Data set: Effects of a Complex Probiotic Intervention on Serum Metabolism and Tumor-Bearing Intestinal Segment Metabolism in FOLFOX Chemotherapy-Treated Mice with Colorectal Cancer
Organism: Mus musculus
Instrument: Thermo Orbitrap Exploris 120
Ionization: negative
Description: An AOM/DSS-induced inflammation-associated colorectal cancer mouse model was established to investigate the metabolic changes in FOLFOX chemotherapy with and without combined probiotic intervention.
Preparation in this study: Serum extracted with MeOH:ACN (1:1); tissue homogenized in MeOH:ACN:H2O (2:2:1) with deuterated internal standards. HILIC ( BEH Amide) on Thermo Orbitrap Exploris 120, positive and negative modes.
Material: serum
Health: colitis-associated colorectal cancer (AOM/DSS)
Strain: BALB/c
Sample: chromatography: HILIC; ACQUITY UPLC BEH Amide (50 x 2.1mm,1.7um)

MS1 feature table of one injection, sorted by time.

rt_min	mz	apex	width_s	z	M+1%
2.87	191.055	4.5e4	7	-	-
2.89	125.006	1.4e6	5	-	-
2.89	286.059	8.3e5	5	-	-
2.89	751.075	6.3e5	3	-	-
2.89	501.045	5.9e5	3	-	-
2.89	521.032	5.0e5	4	-	-
2.89	626.060	4.6e5	3	-	-
2.89	771.059	4.5e5	3	-	-
2.89	199.072	3.1e5	10	-	-
2.89	491.122	3.0e5	5	-	-
2.89	662.016	2.9e5	3	-	-
2.89	1021.087	2.9e5	3	-	-
2.89	912.044	2.1e5	3	-	-
2.89	203.022	1.7e5	25	-	-
2.89	81.953	1.5e5	5	-	-
2.89	285.270	1.1e5	18	-	-
2.89	166.017	9.9e4	4	-	-
2.89	279.222	6.6e4	8	-	-
2.90	87.008	1.5e6	3	-	-
2.90	492.118	9.4e5	5	1	18
2.90	125.004	7.2e5	5	-	-
2.90	665.163	5.8e5	2	-	-
2.90	346.989	3.5e5	4	-	-
2.90	396.004	3.0e5	3	-	-
2.90	242.077	2.9e5	5	-	-
2.90	554.156	2.4e5	5	-	-
2.90	154.017	2.2e5	3	-	-
2.90	331.011	1.3e5	5	-	-
2.90	331.082	9.3e4	7	-	-
2.90	338.011	8.1e4	7	-	-
2.91	181.028	1.5e6	3	-	-
2.91	114.027	1.2e6	9	1	15
2.91	90.027	1.1e6	9	-	-
2.91	125.024	1.0e6	9	1	10
2.91	286.977	9.5e5	5	-	-
2.91	211.039	7.5e5	3	-	-
2.91	281.995	7.1e5	6	-	-
2.91	73.029	6.3e5	9	-	-
2.91	403.101	5.8e5	6	1	12
2.91	484.132	5.0e5	3	-	-
2.91	227.128	3.1e5	3	-	-
2.91	417.999	2.8e5	5	-	-
2.91	433.973	2.6e5	4	-	-
2.91	116.928	2.4e5	11	-	-
2.91	115.040	2.4e5	9	-	-
2.91	272.999	2.2e5	5	-	-
2.91	580.969	1.8e5	4	-	-
2.91	428.991	1.7e5	5	-	-
2.91	266.018	1.5e5	5	-	-
2.91	202.026	1.4e5	27	-	-
2.91	464.107	1.2e5	5	-	-
2.91	269.211	1.2e5	17	-	-
2.91	288.973	1.0e5	4	-	-
2.91	422.113	9.7e4	3	-	-
2.91	106.980	9.3e4	5	-	-
2.91	80.965	9.2e4	3	-	-
2.91	217.010	8.3e4	5	-	-
2.91	405.149	8.2e4	4	-	-
2.91	270.251	5.5e4	10	-	-
2.92	95.013	1.5e6	2	1	5
2.92	221.066	9.4e5	10	1	8
2.92	274.140	8.0e5	3	-	-
2.92	206.010	5.8e5	4	-	-
2.92	83.013	5.7e5	11	-	-
2.92	695.174	5.6e5	3	-	-
2.92	128.035	5.0e5	2	-	-
2.92	268.066	3.4e5	3	-	-
2.92	173.056	3.3e5	9	-	-
2.92	97.029	3.2e5	5	-	-
2.92	103.003	2.9e5	11	-	-
2.92	169.061	2.7e5	4	-	-
2.92	205.052	2.4e5	12	-	-
2.92	91.028	2.3e5	11	-	-
2.92	309.064	2.2e5	4	-	-
2.92	99.045	1.8e5	5	-	-
2.92	321.066	1.6e5	10	-	-
2.92	202.071	1.5e5	9	-	-
2.92	435.295	1.4e5	10	-	-
2.92	333.058	1.4e5	2	-	-
2.92	113.029	1.4e5	4	-	-
2.92	245.059	1.3e5	11	-	-
2.92	174.992	1.3e5	15	-	-
2.92	284.043	1.3e5	4	-	-
2.92	329.027	1.2e5	3	-	-
2.92	364.090	1.1e5	7	-	-
2.92	119.976	1.1e5	7	-	-
2.92	261.045	1.1e5	9	-	-
2.92	459.295	1.1e5	9	-	-
2.92	173.081	1.0e5	5	-	-
2.92	158.045	1.0e5	5	-	-
2.92	379.972	8.9e4	2	-	-
2.92	285.061	8.4e4	3	-	-
2.92	133.014	8.4e4	14	-	-
2.92	163.024	8.2e4	11	-	-
2.92	81.034	7.8e4	11	-	-
2.92	91.776	7.7e4	9	-	-
2.92	152.002	7.0e4	3	-	-
2.92	307.263	7.0e4	11	-	-
2.93	546.171	1.6e6	3	-	-
2.93	326.108	8.0e5	3	-	-
2.93	299.005	2.8e5	3	-	-
2.93	267.082	2.7e5	3	-	-
2.93	88.004	2.6e5	3	-	-
2.93	255.071	2.4e5	4	-	-
2.93	195.050	2.3e5	11	-	-
2.93	226.082	2.2e5	7	-	-
2.93	89.028	2.1e5	5	-	-
2.93	75.008	1.8e5	19	-	-
2.93	325.160	1.8e5	2	-	-
2.93	363.998	1.6e5	3	-	-
2.93	185.056	1.5e5	6	-	-
2.93	381.007	1.4e5	3	-	-
2.93	175.024	1.0e5	3	-	-
2.93	514.100	1.0e5	3	-	-
2.93	223.019	9.8e4	3	-	-
2.93	112.015	7.0e4	4	-	-
2.93	188.056	7.0e4	8	-	-
2.93	374.991	6.9e4	4	-	-
2.93	285.082	6.7e4	4	-	-
2.93	219.007	6.6e4	13	-	-
2.94	326.144	5.1e5	3	-	-
2.94	191.019	2.8e5	13	-	-
2.94	105.019	2.6e5	5	-	-
2.94	304.150	1.9e5	3	-	-
2.94	301.201	1.4e5	3	-	-
2.94	305.248	1.2e5	64	-	-
2.94	328.235	7.0e4	45	-	-
2.94	171.040	6.6e4	3	-	-
2.95	208.984	3.8e5	4	-	-
2.95	102.056	1.8e5	7	-	-
2.95	295.227	1.5e5	65	-	-
2.95	267.232	1.1e5	36	-	-
2.95	216.062	1.1e5	3	-	-
2.95	199.010	8.5e4	9	-	-
2.95	299.258	4.1e4	12	-	-
2.95	199.170	4.0e4	4	-	-
2.95	163.061	4.0e4	4	-	-
2.95	298.246	3.3e4	3	-	-
2.96	213.012	1.2e6	3	-	-
2.96	341.083	8.5e5	4	1	13
2.96	245.113	3.5e5	3	-	-
2.96	323.134	2.5e5	3	-	-
2.96	452.081	1.9e5	3	-	-
2.96	258.082	1.4e5	3	-	-
2.96	157.025	1.1e5	3	-	-
2.96	302.072	9.2e4	3	-	-
2.96	398.122	7.7e4	3	-	-
2.96	329.247	5.2e4	11	-	-
2.96	337.093	4.5e4	3	-	-
2.96	182.988	3.6e4	3	-	-
2.96	165.040	3.5e4	3	-	-
2.96	390.293	2.4e4	3	-	-
2.98	274.060	4.1e5	3	-	-
2.98	325.087	2.4e5	5	-	-
2.98	365.088	1.4e5	3	-	-
2.98	204.087	1.4e5	5	-	-
2.98	217.082	9.4e4	5	-	-
2.98	162.982	5.6e4	5	-	-
2.98	293.068	4.6e4	3	-	-
2.98	165.019	3.0e4	3	-	-
2.99	132.030	1.1e5	3	-	-
2.99	335.078	8.8e4	14	-	-
2.99	160.061	5.3e4	4	-	-
2.99	372.036	3.6e4	3	-	-
2.99	255.250	3.5e4	3	-	-
3.00	766.925	5.6e5	3	2	88
3.00	737.417	4.4e5	3	-	-
3.00	769.949	3.3e5	3	2	71
3.00	739.938	2.3e5	3	-	-
3.00	738.931	1.6e5	3	-	-
3.00	768.939	1.4e5	3	-	-
3.01	180.066	7.3e5	3	-	-
3.01	278.087	6.8e5	3	-	-
3.01	528.277	5.0e5	3	-	-
3.01	188.082	4.5e5	5	-	-
3.01	189.066	3.9e5	7	-	-
3.01	255.071	2.8e5	5	-	-
3.01	225.061	1.4e5	2	-	-
3.01	378.240	8.4e4	15	-	-
3.02	271.106	1.3e6	3	1	11
3.02	253.092	1.0e6	5	1	11
3.02	244.058	5.4e5	4	-	-
3.02	313.113	3.4e5	5	-	-
3.02	217.022	3.3e5	5	-	-
3.02	119.016	3.2e5	5	-	-
3.02	238.092	3.0e5	5	-	-
3.02	198.074	2.9e5	7	-	-
3.02	303.077	2.7e5	3	-	-
3.02	278.043	2.6e5	3	-	-
3.02	218.021	1.9e5	3	-	-
3.02	200.032	1.4e5	3	-	-
3.02	467.059	1.4e5	3	-	-
3.02	223.081	1.3e5	5	-	-
3.02	124.040	1.3e5	26	-	-
3.02	352.212	1.2e5	6	-	-
3.02	147.946	1.1e5	6	-	-
3.02	435.030	1.0e5	4	-	-
3.02	244.082	9.3e4	5	-	-
3.02	137.024	8.3e4	8	-	-
3.02	151.061	8.1e4	10	-	-
